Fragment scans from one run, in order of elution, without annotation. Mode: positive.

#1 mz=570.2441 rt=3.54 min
-----
177.090		3.7
255.124		4.3
267.120		7.8
281.137		5.4
295.114		7.5
295.153		6.7
309.130		5.3
329.158		5.1
343.131		4.6
372.195		13.0
418.199		7.8
419.197		5.4
524.239		43.3
525.240		7.5
526.249		4.6
567.162		5.8
568.224		4.7
570.245		100.0
-----

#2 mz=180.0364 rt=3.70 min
-----
123.081		9.8
137.018		59.2
138.021		5.5
165.013		100.0
166.017		12.1
167.009		5.0
180.039		6.5
-----

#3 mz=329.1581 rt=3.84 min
-----
115.021		9.2
119.086		10.6
123.043		18.8
123.080		13.2
124.075		11.5
125.023		8.7
138.061		9.0
139.074		10.9
151.112		6.9
156.052		8.1
160.077		19.7
183.063		16.1
184.044		100.0
185.048		12.0
255.119		15.8
314.177		22.0
327.176		9.2
329.158		12.2
-----

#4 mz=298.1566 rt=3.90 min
-----
93.073		3.5
120.046		3.7
120.081		9.6
123.082		8.6
135.079		4.4
139.076		3.6
147.058		4.0
150.094		4.0
240.114		8.7
254.139		4.3
266.125		4.7
267.104		7.3
268.109		53.6
269.113		11.5
282.125		12.7
283.132		61.6
284.135		8.1
298.156		100.0
-----

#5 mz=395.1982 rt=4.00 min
-----
120.083		6.0
212.108		17.0
226.123		19.1
271.121		100.0
272.127		37.4
273.129		5.4
395.201		4.5
-----

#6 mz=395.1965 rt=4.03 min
-----
119.090		5.8
123.044		6.3
124.079		5.3
137.060		4.5
139.009		5.4
182.053		5.5
212.108		8.7
223.097		10.8
226.122		11.8
227.129		6.8
237.111		9.9
267.120		8.5
269.134		7.0
271.121		100.0
272.129		29.8
273.129		4.8
361.099		4.9
393.226		8.3
-----

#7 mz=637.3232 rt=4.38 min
-----
343.167		35.4
344.174		100.0
345.178		18.6
469.258		17.8
470.263		5.2
512.239		14.2
513.243		4.4
637.322		38.1
-----

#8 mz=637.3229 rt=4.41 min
-----
123.042		6.2
133.086		4.5
137.058		9.7
166.086		4.9
209.080		4.8
323.146		10.6
325.168		5.2
329.154		4.4
343.165		36.7
344.174		100.0
345.178		18.8
346.180		5.3
469.255		19.1
470.267		4.6
512.243		10.9
513.242		8.3
633.829		6.2
637.326		33.4
-----

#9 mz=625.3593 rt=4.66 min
-----
468.249		4.7
477.990		5.1
540.006		12.3
622.029		100.0
623.031		22.6
-----

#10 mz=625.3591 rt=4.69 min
-----
477.990		4.9
540.006		13.0
622.029		100.0
623.032		23.8
-----

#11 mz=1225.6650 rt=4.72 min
-----
593.337		11.9
595.350		100.0
596.352		26.6
597.353		5.8
633.294		6.6
-----

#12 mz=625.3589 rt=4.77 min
-----
477.990		4.9
540.007		12.7
558.017		4.2
622.029		100.0
623.031		23.0
-----

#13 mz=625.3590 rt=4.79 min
-----
477.990		5.2
540.006		13.1
558.017		4.1
622.029		100.0
623.032		23.4
-----

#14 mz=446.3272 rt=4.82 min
-----
128.071		17.3
161.134		6.2
271.206		4.5
273.224		4.0
428.316		100.0
429.321		32.5
430.331		72.1
431.336		17.6
-----

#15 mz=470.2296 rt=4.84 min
-----
123.043		6.8
180.103		5.1
209.080		11.2
237.111		5.1
283.109		4.1
345.145		100.0
346.150		20.5
347.160		7.7
-----

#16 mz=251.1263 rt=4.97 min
-----
91.055		4.3
123.043		4.8
123.081		4.0
131.083		4.5
134.047		40.2
165.023		17.2
167.026		7.6
182.051		100.0
183.050		11.9
184.046		5.6
193.085		8.1
194.050		5.5
251.124		5.1
-----

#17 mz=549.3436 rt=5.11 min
-----
299.177		50.8
300.184		100.0
301.188		20.8
424.260		13.1
425.267		21.1
426.272		7.2
549.343		31.3
-----

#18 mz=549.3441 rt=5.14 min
-----
299.177		47.7
300.184		100.0
301.188		19.9
424.261		10.5
425.268		18.8
426.271		5.3
549.344		25.1
-----

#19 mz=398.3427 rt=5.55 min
-----
98.098		1.2
398.343		100.0
-----

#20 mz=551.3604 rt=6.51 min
-----
123.043		6.6
136.113		32.5
180.103		100.0
181.106		9.3
259.182		25.8
260.184		6.5
301.190		4.2
426.278		8.9
-----

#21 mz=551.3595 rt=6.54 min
-----
97.067		5.3
123.044		11.3
123.081		5.8
124.076		5.6
136.113		29.9
137.057		5.7
179.070		8.9
180.103		100.0
181.083		8.8
181.106		10.1
197.080		8.7
235.100		5.3
237.114		7.9
259.182		22.6
293.137		6.4
300.184		6.1
301.189		9.2
426.275		5.1
-----

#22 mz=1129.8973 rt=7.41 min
-----
323.275		4.6
341.285		13.8
342.289		4.1
359.295		100.0
360.299		27.0
361.301		4.2
-----

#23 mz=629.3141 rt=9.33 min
-----
123.043		67.5
123.082		44.1
137.058		38.4
181.087		32.3
183.064		26.4
195.101		31.9
197.080		49.6
209.079		41.4
221.115		28.2
237.111		31.6
255.122		35.0
267.122		26.6
295.155		29.1
313.161		30.9
323.149		39.2
327.142		26.5
329.157		100.0
341.159		31.0
-----

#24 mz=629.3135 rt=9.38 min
-----
123.043		71.3
137.058		50.9
181.085		54.6
183.066		37.8
193.084		32.7
195.100		41.3
197.079		37.9
209.079		48.3
237.111		35.0
253.105		25.1
255.120		31.7
295.152		33.4
313.163		41.4
323.147		38.0
325.163		34.2
329.158		100.0
341.159		38.3
369.191		28.4
-----

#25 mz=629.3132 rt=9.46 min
-----
123.043		60.6
137.059		60.6
179.070		40.5
181.084		85.4
193.083		32.0
195.101		57.5
197.079		59.6
209.080		39.9
237.111		41.2
253.105		35.1
255.123		45.2
267.121		34.5
309.168		32.1
313.163		51.2
327.140		32.9
329.158		100.0
341.157		56.2
369.190		43.5
-----

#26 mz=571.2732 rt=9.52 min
-----
123.042		100.0
123.081		30.8
137.060		47.3
181.087		56.1
183.064		35.5
193.085		34.9
195.101		35.7
197.080		46.5
209.080		56.7
223.094		36.8
237.110		41.6
239.091		26.9
255.120		48.8
267.121		43.4
295.155		29.7
313.160		33.4
325.163		29.7
329.159		76.1
-----

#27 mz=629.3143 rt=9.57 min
-----
123.043		78.5
123.082		43.5
137.058		49.9
177.090		27.7
181.085		50.9
183.065		25.9
193.083		28.6
195.100		40.6
197.080		54.3
209.080		40.7
237.109		35.3
255.122		70.7
311.147		35.3
313.165		30.9
323.148		29.8
329.158		100.0
341.157		33.8
369.190		26.1
-----

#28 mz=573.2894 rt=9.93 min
-----
97.066		29.7
121.064		30.4
123.043		87.1
123.081		58.3
137.059		56.7
181.084		60.2
183.064		34.7
195.099		40.3
197.081		62.6
209.079		48.2
223.094		36.6
237.111		32.1
255.121		70.4
267.122		36.7
313.162		41.3
329.159		100.0
571.472		59.8
573.295		36.2
-----

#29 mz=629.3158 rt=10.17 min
-----
123.043		71.8
123.080		20.1
137.058		50.6
181.085		36.0
183.063		29.1
195.101		33.0
197.079		43.0
209.080		42.2
223.094		21.2
237.110		38.9
255.121		48.9
311.147		27.6
313.163		43.3
323.146		29.7
325.166		25.1
329.158		100.0
341.157		27.8
369.187		20.1
-----

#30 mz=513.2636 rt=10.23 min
-----
113.060		31.1
123.043		100.0
123.081		53.4
123.117		33.1
124.086		29.4
137.060		37.8
137.096		36.4
179.069		30.5
181.085		74.5
195.099		41.5
197.079		48.9
209.080		61.7
223.095		36.1
237.110		46.8
251.127		47.1
255.121		39.6
267.121		62.4
511.257		29.0
-----

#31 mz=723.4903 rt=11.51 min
-----
123.042		4.1
123.082		5.0
439.204		21.4
440.208		5.8
495.267		85.9
496.271		28.1
497.271		6.7
551.329		100.0
552.332		33.4
553.334		6.6
607.392		82.9
608.394		30.2
609.401		7.6
663.455		53.7
664.458		25.7
665.459		7.4
685.438		23.1
686.440		6.1
-----

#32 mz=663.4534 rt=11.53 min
-----
383.142		9.4
439.204		33.4
440.207		8.8
495.266		100.0
496.270		32.6
497.273		5.1
551.329		63.6
552.333		24.8
553.336		4.1
607.391		35.7
608.394		16.9
609.396		4.0
663.451		11.6
-----

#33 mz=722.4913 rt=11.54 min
-----
439.205		15.8
495.267		86.3
496.270		26.0
551.329		100.0
552.333		32.8
553.334		6.3
607.391		87.8
608.395		34.0
609.397		6.3
663.454		54.8
664.457		26.5
665.460		5.9
685.436		15.4
686.440		5.2
-----

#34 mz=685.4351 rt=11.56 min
-----
97.067		3.0
115.076		2.0
123.044		2.7
123.082		4.2
124.087		2.8
193.085		3.0
195.101		2.7
197.083		2.2
221.116		2.0
255.124		4.6
295.152		2.8
313.163		2.8
323.143		2.3
329.159		4.9
369.191		2.2
385.186		2.0
683.611		2.4
685.436		100.0
-----

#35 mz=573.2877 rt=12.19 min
-----
97.067		22.5
123.042		59.7
137.059		26.2
181.084		59.6
195.099		38.2
197.079		55.5
209.078		24.7
211.096		23.7
223.096		25.2
237.112		27.1
253.105		22.4
255.121		56.3
269.138		22.9
271.115		25.3
295.150		26.2
311.148		23.5
313.164		32.3
329.157		100.0
-----

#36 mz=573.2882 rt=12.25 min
-----
123.044		54.1
137.060		49.9
138.064		26.6
181.084		49.3
183.063		30.3
195.099		50.4
197.080		61.6
209.079		40.5
237.111		40.4
239.127		25.6
255.121		65.6
267.126		27.7
269.137		29.7
295.153		30.3
311.150		22.4
313.162		52.5
329.157		100.0
573.288		26.6
-----

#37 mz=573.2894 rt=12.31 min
-----
121.064		37.0
123.043		89.5
181.084		67.5
183.063		31.4
195.100		46.8
197.081		48.4
223.098		26.0
237.112		23.5
251.127		25.5
255.121		83.3
267.119		24.9
293.137		25.0
311.146		37.9
313.163		36.8
329.158		100.0
330.159		26.1
571.302		31.0
571.503		25.6
-----

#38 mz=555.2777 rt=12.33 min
-----
123.042		100.0
137.058		24.6
177.090		31.3
181.084		60.3
193.083		28.6
195.100		45.6
197.079		32.0
209.078		35.9
223.097		31.6
235.131		30.7
237.109		44.5
251.127		38.6
255.121		49.2
295.116		34.8
295.152		43.5
311.147		28.3
313.163		33.9
553.290		32.5
-----

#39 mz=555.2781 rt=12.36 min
-----
123.042		100.0
137.058		42.9
179.069		36.5
181.084		87.6
193.085		35.6
195.101		37.8
197.079		37.5
209.078		51.5
237.109		63.7
251.125		42.9
253.105		35.2
253.143		37.2
255.121		41.4
277.140		35.5
293.133		34.8
295.155		35.6
313.163		46.2
555.281		48.8
-----

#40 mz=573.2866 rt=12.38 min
-----
123.043		86.7
137.058		47.8
138.065		28.7
181.085		69.6
183.063		32.1
193.084		42.9
195.101		39.1
197.080		42.5
209.077		38.7
237.111		50.4
251.126		24.5
253.107		25.7
255.121		39.1
293.136		26.0
295.157		23.5
311.147		28.0
313.162		42.6
329.157		100.0
-----

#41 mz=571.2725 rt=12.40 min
-----
123.043		84.8
137.058		63.2
181.084		75.6
195.101		36.5
197.079		56.2
209.080		31.1
211.093		28.5
237.112		34.3
255.121		55.1
267.121		44.1
283.118		29.6
295.116		29.1
295.152		34.4
309.131		27.3
311.145		29.8
313.165		51.0
329.159		100.0
571.274		29.8
-----

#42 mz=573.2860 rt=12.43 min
-----
123.042		87.7
137.058		50.8
181.084		89.6
183.063		39.6
195.098		39.0
197.079		78.5
209.078		35.8
223.095		29.5
237.112		31.7
251.123		23.2
253.145		23.9
255.120		72.1
267.122		30.7
269.136		26.3
311.146		30.7
313.163		48.1
329.157		100.0
571.300		24.3
-----

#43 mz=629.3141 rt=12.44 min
-----
123.042		57.8
137.057		25.3
165.053		22.5
181.084		39.3
183.065		21.7
195.100		38.8
197.080		32.9
209.077		35.0
211.096		21.9
255.119		53.9
267.120		22.1
295.153		22.8
313.163		32.7
323.149		30.4
325.164		24.3
327.141		23.6
329.159		100.0
341.157		28.5
-----

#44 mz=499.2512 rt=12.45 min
-----
121.063		30.5
123.043		100.0
137.058		46.0
165.053		32.4
179.105		23.7
181.084		71.0
183.064		24.2
193.084		36.4
195.099		42.4
197.080		29.4
209.081		54.2
223.094		41.1
235.133		26.3
237.111		63.9
255.122		65.3
269.135		25.3
283.114		23.4
295.155		37.6
-----

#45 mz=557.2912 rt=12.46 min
-----
123.042		100.0
137.058		53.1
179.068		47.9
181.084		60.6
183.064		33.1
193.086		31.6
195.100		50.0
197.079		47.8
209.079		52.0
223.095		47.8
237.111		46.6
251.127		42.4
255.121		58.1
267.122		30.6
269.139		37.4
295.115		29.8
311.146		46.1
313.163		54.4
-----

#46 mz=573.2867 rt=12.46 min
-----
123.043		81.0
137.058		48.2
179.069		29.2
181.084		58.8
183.063		37.4
195.100		33.8
197.079		72.5
209.079		45.1
223.095		36.1
237.110		32.6
239.128		28.1
253.104		44.4
255.121		71.9
267.121		28.7
283.119		28.0
295.153		26.9
313.163		49.8
329.159		100.0
-----

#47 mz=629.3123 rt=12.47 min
-----
123.042		50.7
137.059		37.2
181.085		52.8
183.062		23.6
195.099		25.9
197.079		37.0
209.079		36.3
223.094		18.6
255.121		44.4
267.122		20.7
311.147		25.2
313.164		27.8
323.150		23.4
325.162		20.4
327.180		18.3
329.158		100.0
330.160		18.2
341.158		22.7
-----

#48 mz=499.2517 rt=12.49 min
-----
123.043		100.0
137.059		41.3
181.085		78.0
183.064		35.7
193.084		23.4
195.100		52.6
197.080		35.7
209.079		52.5
223.096		40.9
235.133		53.4
237.111		55.8
251.095		23.8
251.126		32.5
253.143		27.6
255.121		78.8
267.121		25.2
295.152		33.1
309.166		36.5
-----

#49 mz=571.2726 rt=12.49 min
-----
123.042		100.0
137.059		41.6
179.069		29.8
181.086		70.5
183.063		45.7
193.084		33.5
195.100		49.7
197.080		58.5
209.079		66.9
223.096		46.8
237.111		31.0
253.104		41.1
255.120		72.0
267.121		36.1
295.155		31.4
313.162		35.0
329.159		83.7
569.289		37.3
-----

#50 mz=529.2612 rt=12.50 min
-----
123.043		100.0
137.059		46.6
179.068		25.0
181.083		45.6
183.064		32.5
193.086		26.3
195.101		28.4
197.079		64.8
209.079		65.4
211.095		21.2
223.097		33.4
235.135		23.4
237.111		39.2
253.106		20.2
255.120		35.3
267.121		50.9
283.119		23.8
329.156		23.1
-----

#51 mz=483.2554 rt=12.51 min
-----
123.042		100.0
137.058		27.8
179.068		35.3
181.084		68.8
183.064		23.9
193.086		44.0
195.099		52.8
197.078		29.0
209.078		40.1
223.095		57.6
235.131		34.2
237.111		40.3
249.111		24.8
251.127		33.1
255.122		32.6
293.136		24.3
351.178		31.6
483.257		33.6
-----

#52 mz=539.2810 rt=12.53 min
-----
123.042		100.0
137.057		45.4
177.089		40.5
181.085		75.1
193.085		39.6
195.100		71.9
207.100		33.1
209.079		61.0
221.116		38.9
223.097		47.4
235.130		46.2
237.111		66.7
251.127		47.8
281.138		35.4
293.135		35.6
293.170		35.5
295.117		36.4
295.152		59.1
-----

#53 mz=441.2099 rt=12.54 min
-----
123.042		100.0
123.081		28.5
137.060		27.7
165.054		28.9
181.084		49.4
183.065		49.0
193.084		28.5
195.098		33.3
197.081		55.8
209.080		67.8
223.096		27.2
235.131		44.0
237.110		51.1
237.146		33.1
251.126		43.6
255.121		61.7
267.120		29.5
439.229		25.7
-----

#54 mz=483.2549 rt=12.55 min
-----
123.043		100.0
124.088		39.6
137.058		51.6
177.089		29.7
179.106		33.0
181.084		60.4
195.099		32.8
197.079		32.4
209.079		58.1
221.117		33.8
223.095		67.4
235.131		58.3
237.111		69.4
255.121		38.5
267.118		29.3
295.152		37.7
481.245		29.4
483.261		47.1
-----

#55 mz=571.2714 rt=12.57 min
-----
123.043		94.5
137.058		47.6
181.085		95.7
183.064		32.6
193.085		30.8
195.100		38.3
197.080		79.8
209.079		52.5
223.094		45.5
237.110		49.7
251.123		27.4
253.105		33.2
255.122		77.1
265.110		27.9
267.121		54.0
313.165		37.3
325.165		38.0
329.159		100.0
-----

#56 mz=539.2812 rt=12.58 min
-----
123.043		100.0
137.059		46.9
163.074		33.2
179.069		41.7
181.085		65.9
193.085		42.9
195.101		48.7
209.081		52.5
221.115		37.1
223.095		42.5
235.132		56.0
237.110		57.8
251.126		33.0
267.121		36.8
295.117		45.7
295.154		43.8
537.265		34.5
539.281		45.0
-----

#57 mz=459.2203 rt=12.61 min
-----
121.063		24.0
123.043		92.3
137.058		28.1
138.065		22.9
163.074		15.8
165.052		17.4
181.084		50.6
183.065		50.7
193.081		18.2
195.100		23.6
197.077		37.8
237.111		32.1
251.127		15.9
255.120		100.0
269.138		35.1
325.163		22.7
329.156		24.8
457.350		18.6
-----

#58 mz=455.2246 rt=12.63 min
-----
121.062		23.4
123.043		100.0
137.057		28.1
179.068		27.0
181.084		40.4
183.061		23.9
193.087		39.7
195.099		24.9
209.079		91.9
221.115		24.9
223.095		44.4
237.110		37.0
255.124		30.6
267.122		47.1
295.153		35.3
323.147		24.3
325.163		37.5
455.227		34.9
-----

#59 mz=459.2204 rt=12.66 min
-----
123.042		100.0
137.058		28.2
165.053		24.4
181.084		61.3
183.064		41.7
195.101		33.3
197.082		41.7
209.079		21.4
237.108		17.5
251.125		20.7
253.140		20.6
255.122		81.1
269.136		20.5
311.146		18.6
325.165		21.7
329.156		37.1
403.318		18.9
459.222		21.0
-----

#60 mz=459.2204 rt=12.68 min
-----
121.063		20.5
123.043		95.5
137.059		50.7
179.067		23.1
181.085		56.1
183.062		42.9
193.083		21.9
197.080		46.9
211.097		18.9
223.094		22.6
251.124		24.7
255.121		100.0
267.122		18.8
269.136		29.7
325.159		29.6
329.160		27.4
457.242		25.5
459.225		21.7
-----

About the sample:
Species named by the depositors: Homo sapiens
Acquired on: maXis
Sample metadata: method: C18 RP-UHPLC, positive polarity, Bruker maXis Impact; extract: ethanol
Dataset: CIAO C18-LC-MS/MS Positive Polarity
